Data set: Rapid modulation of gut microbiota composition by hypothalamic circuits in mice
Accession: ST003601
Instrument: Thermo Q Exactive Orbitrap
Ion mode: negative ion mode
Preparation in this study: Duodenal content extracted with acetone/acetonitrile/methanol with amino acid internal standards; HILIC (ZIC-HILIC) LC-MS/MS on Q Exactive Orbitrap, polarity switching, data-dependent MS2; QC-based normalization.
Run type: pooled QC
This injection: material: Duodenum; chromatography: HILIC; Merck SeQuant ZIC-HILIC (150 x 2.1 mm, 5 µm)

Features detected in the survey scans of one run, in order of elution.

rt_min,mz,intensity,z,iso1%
6.07,83.026,2.4e5,-,-
6.07,245.984,2.2e5,-,-
6.07,99.010,1.8e5,-,-
6.07,115.005,1.8e5,-,-
6.07,197.809,1.8e5,-,-
6.07,236.005,1.7e5,-,-
6.07,229.083,1.2e5,-,-
6.07,195.811,1.1e5,-,-
6.07,119.036,1.0e5,-,-
6.07,100.005,1.0e5,-,-
6.07,164.048,8.8e4,-,-
6.07,103.005,8.6e4,-,-
6.07,137.037,8.4e4,-,-
6.07,238.020,8.2e4,-,-
6.07,168.016,8.0e4,-,-
6.07,155.000,7.9e4,-,-
6.07,185.023,7.9e4,-,-
6.07,91.991,7.8e4,-,-
6.07,84.010,7.5e4,-,-
6.07,161.047,6.9e4,-,-
6.07,286.041,6.7e4,-,-
6.07,72.993,6.3e4,-,-
6.07,191.020,6.2e4,-,-
6.07,69.009,6.2e4,-,-
6.07,248.922,6.1e4,-,-
6.07,208.986,5.3e4,-,-
6.07,177.042,5.2e4,-,-
6.07,112.983,5.2e4,-,-
6.07,125.001,4.7e4,-,-
6.07,241.013,4.0e4,-,-
6.07,213.000,4.0e4,-,-
6.07,190.929,3.8e4,-,-
6.07,103.041,3.8e4,-,-
6.07,187.942,3.6e4,-,-
6.07,110.977,3.5e4,-,-
6.07,115.016,3.4e4,-,-
6.07,229.938,3.3e4,-,-
6.07,126.906,3.2e4,-,-
6.07,188.057,3.1e4,-,-
6.07,160.898,2.7e4,-,-
